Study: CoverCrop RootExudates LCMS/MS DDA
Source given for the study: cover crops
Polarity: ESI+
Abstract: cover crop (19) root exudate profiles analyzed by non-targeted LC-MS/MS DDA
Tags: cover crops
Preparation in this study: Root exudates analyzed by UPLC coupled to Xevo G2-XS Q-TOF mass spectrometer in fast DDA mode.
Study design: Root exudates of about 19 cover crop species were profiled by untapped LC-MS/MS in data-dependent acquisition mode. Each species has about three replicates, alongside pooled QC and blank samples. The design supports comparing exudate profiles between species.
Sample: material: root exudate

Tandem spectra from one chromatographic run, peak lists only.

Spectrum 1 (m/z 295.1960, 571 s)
(79.058) 30.4
(81.037) 38.8
(81.072) 75.7
(91.057) 70.5
(93.068) 66.8
(93.076) 31.7
(95.051) 100.0
(95.091) 35.0
(105.072) 40.1
(107.088) 35.3
(109.100) 30.6
(119.085) 46.9
(133.100) 33.6
(277.220) 43.2

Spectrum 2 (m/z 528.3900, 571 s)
(85.102) 6.7
(89.060) 51.8
(89.066) 11.8
(133.087) 100.0
(134.091) 4.4
(141.162) 5.7
(141.169) 6.6
(159.102) 3.2
(177.110) 19.1
(177.119) 17.8
(177.129) 4.3
(327.207) 6.8
(371.230) 20.3
(372.229) 3.1

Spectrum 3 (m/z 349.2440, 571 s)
(129.052) 3.6
(133.100) 3.4
(160.119) 3.6
(173.138) 4.8
(177.085) 4.8
(189.052) 3.8
(225.057) 3.5
(231.087) 6.2
(273.213) 4.3
(280.075) 4.9
(291.232) 100.0
(292.236) 50.1
(331.179) 7.2
(331.192) 8.0

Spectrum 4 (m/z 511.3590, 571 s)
(71.089) 14.2
(89.059) 55.1
(89.065) 30.3
(117.092) 22.1
(133.082) 39.5
(133.090) 100.0
(133.098) 26.2
(177.013) 11.9
(177.114) 18.1
(177.126) 27.1
(393.132) 12.2
(410.175) 9.9
(430.270) 12.9
(452.230) 30.3

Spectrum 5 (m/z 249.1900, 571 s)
(81.069) 16.4
(93.067) 17.0
(93.072) 16.9
(95.086) 20.8
(124.093) 16.4
(139.115) 14.7
(168.143) 20.0
(193.095) 16.8
(207.104) 44.1
(208.111) 16.9
(220.117) 15.9
(221.085) 18.0
(221.124) 100.0
(234.149) 19.3

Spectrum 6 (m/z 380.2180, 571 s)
(123.044) 40.3
(147.121) 53.0
(161.134) 28.4
(175.198) 18.7
(247.168) 26.9
(250.128) 29.1
(270.206) 28.4
(293.193) 39.6
(294.208) 34.3
(338.123) 23.1
(339.189) 100.0
(339.204) 26.9
(341.183) 19.4
(365.230) 21.6

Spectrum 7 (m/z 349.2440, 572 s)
(291.232) 100.0
(292.230) 4.2
(292.244) 6.9
(303.183) 3.7
(303.199) 3.9
(331.188) 3.0
(332.196) 5.3

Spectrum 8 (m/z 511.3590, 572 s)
(85.106) 18.4
(89.059) 100.0
(91.082) 8.5
(133.084) 94.2
(150.145) 11.0
(160.073) 10.5
(177.111) 12.1
(205.088) 12.4
(226.128) 9.3
(273.108) 14.1
(338.236) 11.3
(372.180) 23.5
(430.159) 15.8
(452.122) 9.6

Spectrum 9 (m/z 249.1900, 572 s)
(107.088) 14.4
(120.094) 14.7
(124.055) 17.2
(133.098) 13.2
(143.097) 12.3
(145.072) 11.4
(192.090) 12.0
(202.103) 12.3
(207.105) 41.7
(208.116) 28.6
(209.122) 11.4
(221.108) 17.7
(221.122) 100.0
(231.115) 12.6

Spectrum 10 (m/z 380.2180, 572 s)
(81.073) 43.1
(137.094) 40.3
(145.100) 41.7
(211.017) 52.8
(251.971) 51.4
(252.128) 43.1
(266.121) 45.8
(305.227) 95.8
(339.159) 40.3
(339.182) 87.5
(339.199) 100.0
(340.198) 41.7
(349.003) 58.3
(363.226) 45.8

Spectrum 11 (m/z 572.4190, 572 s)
(89.060) 31.8
(117.092) 5.4
(133.087) 100.0
(141.169) 3.5
(177.113) 29.4
(221.139) 4.5
(327.202) 3.5
(371.231) 4.0
(415.254) 16.3
(416.267) 4.5
(555.415) 8.1

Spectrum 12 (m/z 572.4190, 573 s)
(85.104) 3.1
(87.046) 3.8
(89.061) 43.1
(133.087) 100.0
(141.167) 10.1
(177.112) 21.4
(177.122) 9.2
(221.143) 4.5
(283.178) 3.1
(415.256) 18.1

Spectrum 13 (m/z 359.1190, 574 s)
(91.056) 33.6
(115.077) 27.8
(131.085) 33.6
(133.114) 35.5
(160.075) 21.3
(217.196) 31.6
(277.159) 30.3
(286.147) 29.0
(319.153) 100.0
(319.195) 31.8
(319.210) 68.9
(319.225) 41.9
(319.241) 60.6
(326.112) 29.7

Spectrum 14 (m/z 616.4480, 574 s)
(89.060) 56.9
(133.086) 100.0
(134.087) 5.9
(141.165) 11.0
(177.113) 70.4
(221.135) 8.1
(265.163) 5.7
(273.249) 4.9
(309.190) 8.3
(371.223) 5.0
(459.279) 16.6
(460.286) 6.4
(599.441) 13.5
(600.433) 4.2

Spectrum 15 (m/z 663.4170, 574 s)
(244.065) 32.5
(461.148) 100.0
(602.211) 32.5

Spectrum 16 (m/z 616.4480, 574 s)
(87.044) 6.1
(89.060) 41.0
(117.093) 6.0
(133.086) 100.0
(133.093) 39.4
(141.163) 8.1
(177.110) 24.9
(177.119) 25.1
(221.138) 7.5
(221.150) 6.9
(265.166) 7.2
(273.245) 6.6
(459.284) 22.6
(599.434) 11.0

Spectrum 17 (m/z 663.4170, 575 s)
(663.323) 0.7
(663.430) 100.0

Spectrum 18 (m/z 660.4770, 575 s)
(89.058) 15.5
(89.063) 34.9
(131.072) 5.3
(133.087) 100.0
(141.161) 6.9
(177.114) 35.1
(221.142) 15.9
(273.241) 10.7
(273.250) 5.0
(503.309) 21.1
(643.457) 12.6
(643.480) 19.5
(644.464) 7.7
(660.477) 7.0

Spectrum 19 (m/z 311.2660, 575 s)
(67.053) 22.3
(73.029) 22.8
(83.087) 28.2
(95.087) 100.0
(109.109) 24.8
(143.102) 16.8
(169.090) 16.3
(169.100) 18.8
(213.162) 15.8
(226.169) 18.8
(255.135) 16.3
(271.225) 18.3
(294.234) 33.2
(308.149) 21.3

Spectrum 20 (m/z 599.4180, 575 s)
(87.043) 14.5
(89.062) 60.4
(90.071) 14.2
(133.084) 100.0
(177.113) 24.6
(177.122) 21.2
(196.071) 14.2
(235.175) 13.3
(334.213) 16.7
(351.228) 31.3
(377.211) 14.2
(554.343) 24.0
(569.250) 18.6
(599.416) 29.1

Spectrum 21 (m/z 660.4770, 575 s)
(85.102) 5.9
(89.060) 32.5
(117.094) 4.3
(133.087) 100.0
(141.165) 10.8
(177.114) 39.1
(221.140) 23.1
(265.167) 6.8
(273.246) 5.3
(309.197) 4.4
(503.301) 12.1
(503.322) 11.9
(643.467) 19.8
(644.465) 5.5

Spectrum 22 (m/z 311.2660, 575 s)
(57.072) 100.0
(71.087) 46.0
(81.073) 48.3
(83.087) 46.0
(95.082) 60.6
(95.091) 65.2
(109.106) 47.2
(116.062) 46.0
(117.061) 64.0
(149.135) 43.8
(243.102) 53.9
(265.262) 75.3
(271.204) 62.9
(295.135) 68.3

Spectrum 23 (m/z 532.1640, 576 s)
(184.041) 8.4
(293.106) 11.2
(362.145) 11.1
(411.129) 8.5
(411.142) 6.7
(412.135) 20.9
(428.138) 11.8
(439.129) 59.2
(440.138) 100.0
(441.126) 8.9
(441.145) 19.8
(470.149) 64.2
(470.177) 8.4
(471.141) 9.3

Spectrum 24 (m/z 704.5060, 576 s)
(85.103) 6.9
(89.057) 17.1
(89.065) 16.8
(133.086) 100.0
(134.097) 6.3
(141.168) 11.4
(177.114) 44.1
(221.139) 15.1
(265.168) 12.9
(547.329) 11.4
(547.350) 8.4
(687.480) 10.7
(687.500) 15.7
(688.503) 13.2

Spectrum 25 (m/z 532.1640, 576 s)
(293.108) 11.7
(308.081) 7.9
(310.070) 6.0
(327.075) 7.9
(411.137) 21.6
(412.139) 20.4
(413.151) 7.3
(438.125) 8.6
(439.132) 58.3
(440.140) 100.0
(441.142) 27.5
(470.149) 30.5
(470.167) 19.0
(471.143) 6.1

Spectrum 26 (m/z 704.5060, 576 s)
(89.061) 52.6
(131.069) 6.8
(133.087) 100.0
(141.165) 13.3
(177.112) 51.6
(178.124) 6.6
(221.136) 10.5
(221.145) 22.0
(273.241) 12.1
(273.255) 6.5
(547.336) 27.2
(687.489) 39.4
(688.502) 14.0
(704.516) 57.8

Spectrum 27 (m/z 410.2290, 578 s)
(91.052) 36.3
(117.068) 82.6
(133.088) 34.0
(133.094) 30.1
(185.048) 34.8
(194.110) 100.0
(209.134) 30.1
(241.167) 30.9
(255.138) 29.4
(259.173) 35.3
(311.151) 68.0
(323.194) 35.5
(329.233) 40.2
(369.191) 41.0

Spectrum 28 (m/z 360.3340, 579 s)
(91.055) 61.0
(268.300) 100.0
(269.304) 14.9

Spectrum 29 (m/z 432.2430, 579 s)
(133.088) 5.4
(163.076) 8.6
(262.123) 5.4
(288.062) 6.9
(301.097) 7.2
(311.145) 5.5
(311.296) 100.0
(312.295) 6.8
(312.312) 14.1
(313.327) 6.4
(324.021) 6.5
(351.144) 5.7
(375.249) 6.6
(401.170) 5.7

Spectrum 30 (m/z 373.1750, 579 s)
(169.101) 32.7
(193.102) 73.8
(206.112) 31.2
(207.120) 52.5
(221.135) 83.4
(235.145) 42.1
(235.156) 55.7
(239.145) 53.1
(249.131) 59.6
(253.166) 100.0
(263.142) 41.9
(267.143) 42.8
(281.155) 79.4
(333.179) 27.8

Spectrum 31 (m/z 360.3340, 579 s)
(91.054) 60.5
(268.301) 100.0
(269.305) 13.7

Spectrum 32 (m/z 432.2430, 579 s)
(124.079) 5.9
(134.097) 7.3
(136.060) 7.1
(177.118) 7.9
(301.098) 7.6
(311.296) 100.0
(312.295) 15.9
(312.305) 4.4
(316.159) 8.0
(350.298) 5.9
(371.157) 4.9
(372.160) 4.9
(374.282) 6.1
(407.261) 6.8

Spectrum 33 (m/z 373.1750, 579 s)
(131.088) 21.2
(143.088) 29.4
(193.104) 89.1
(207.124) 87.2
(221.095) 31.6
(221.132) 50.1
(225.164) 27.4
(235.149) 100.0
(239.144) 56.9
(249.127) 52.6
(253.161) 71.9
(254.163) 20.5
(263.141) 47.3
(267.139) 62.3

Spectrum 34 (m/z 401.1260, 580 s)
(285.099) 5.2
(358.129) 16.1
(358.142) 24.7
(359.144) 3.6
(369.132) 5.9
(370.135) 27.8
(371.145) 37.2
(386.129) 100.0
(387.138) 87.0

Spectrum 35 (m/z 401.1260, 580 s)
(285.100) 3.1
(358.137) 33.3
(359.140) 5.6
(369.125) 15.0
(370.138) 64.2
(371.143) 39.8
(386.130) 100.0
(387.136) 61.3

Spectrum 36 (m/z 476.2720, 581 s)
(476.296) 100.0

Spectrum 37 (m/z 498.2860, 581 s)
(498.309) 100.0

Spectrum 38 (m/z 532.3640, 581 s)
(89.059) 66.3
(89.066) 15.8
(121.066) 33.7
(133.088) 100.0
(165.086) 18.1
(165.098) 37.8
(177.111) 37.3
(178.118) 16.7
(209.118) 31.9
(233.192) 38.1
(277.217) 86.4
(278.224) 29.4
(343.068) 26.0
(403.234) 27.4

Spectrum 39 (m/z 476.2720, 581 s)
(476.296) 100.0

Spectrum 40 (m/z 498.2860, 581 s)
(498.309) 100.0

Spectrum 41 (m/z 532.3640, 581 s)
(89.060) 32.7
(121.062) 14.6
(121.069) 33.7
(133.086) 53.8
(165.098) 31.3
(191.113) 13.3
(209.118) 26.6
(259.211) 20.0
(277.218) 100.0
(321.254) 15.7
(343.075) 17.6
(403.231) 22.3
(498.809) 13.8
(515.363) 18.8

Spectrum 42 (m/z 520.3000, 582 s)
(520.322) 100.0

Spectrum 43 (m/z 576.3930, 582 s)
(89.061) 50.5
(121.065) 20.0
(133.088) 93.2
(165.092) 42.0
(177.113) 31.0
(209.117) 16.7
(233.191) 31.5
(277.219) 100.0
(321.241) 11.2
(321.253) 13.4
(447.258) 35.1
(447.274) 15.4
(559.385) 28.3
(560.392) 15.0

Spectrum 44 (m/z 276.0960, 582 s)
(217.090) 21.6
(218.096) 41.8
(219.099) 5.6
(243.093) 11.9
(244.100) 13.5
(245.108) 100.0
(246.113) 11.7

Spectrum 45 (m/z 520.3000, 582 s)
(520.322) 100.0

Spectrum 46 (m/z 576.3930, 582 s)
(89.060) 42.5
(121.067) 23.9
(133.086) 96.4
(147.082) 12.5
(165.091) 21.2
(177.112) 35.5
(209.115) 16.2
(233.189) 24.0
(277.216) 100.0
(278.223) 21.7
(359.215) 12.1
(447.262) 33.5
(559.387) 29.6
(560.395) 17.3

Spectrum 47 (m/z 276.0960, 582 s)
(217.090) 26.9
(218.097) 46.9
(219.100) 5.0
(243.093) 12.4
(244.100) 14.8
(245.108) 100.0
(246.113) 13.4

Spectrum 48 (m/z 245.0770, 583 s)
(128.051) 15.6
(167.062) 3.3
(217.089) 85.3
(218.096) 100.0
(219.096) 7.5
(219.105) 7.5
(243.093) 44.9

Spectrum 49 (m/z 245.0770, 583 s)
(116.051) 3.6
(128.050) 11.8
(217.090) 88.7
(218.096) 100.0
(219.103) 9.2
(230.087) 3.1
(243.093) 42.4

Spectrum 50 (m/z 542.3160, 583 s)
(133.085) 100.0

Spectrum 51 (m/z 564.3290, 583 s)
(133.087) 100.0

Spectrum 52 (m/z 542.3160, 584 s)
(102.068) 100.0
(133.083) 91.8
(133.091) 79.8

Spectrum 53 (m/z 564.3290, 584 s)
(133.084) 100.0

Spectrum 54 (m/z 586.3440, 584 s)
(133.086) 100.0

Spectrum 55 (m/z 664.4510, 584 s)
(89.061) 35.8
(131.072) 21.7
(133.086) 100.0
(133.095) 21.0
(177.114) 78.1
(209.119) 12.6
(221.138) 25.4
(233.195) 22.7
(259.208) 11.5
(277.218) 96.4
(321.247) 34.0
(535.315) 23.4
(647.443) 92.8
(648.443) 34.6

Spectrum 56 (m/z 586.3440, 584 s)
(586.361) 100.0

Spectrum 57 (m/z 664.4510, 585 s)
(87.046) 11.9
(89.060) 26.7
(131.069) 22.5
(133.086) 100.0
(165.092) 14.0
(175.098) 12.8
(177.115) 61.6
(221.138) 21.3
(233.195) 26.2
(277.218) 94.6
(321.241) 22.7
(535.317) 19.7
(647.444) 94.6
(648.445) 16.4

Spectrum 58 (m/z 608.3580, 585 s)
(608.374) 100.0

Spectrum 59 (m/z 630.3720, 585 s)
(630.387) 100.0

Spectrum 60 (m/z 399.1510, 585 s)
(142.940) 90.0
(142.951) 32.0
(249.874) 41.4
(269.188) 29.6
(269.237) 39.1
(271.089) 30.8
(308.010) 35.5
(311.290) 57.4
(311.301) 100.0
(353.141) 55.6
(359.233) 47.4
(372.152) 39.1
(385.128) 75.8
(386.131) 39.1
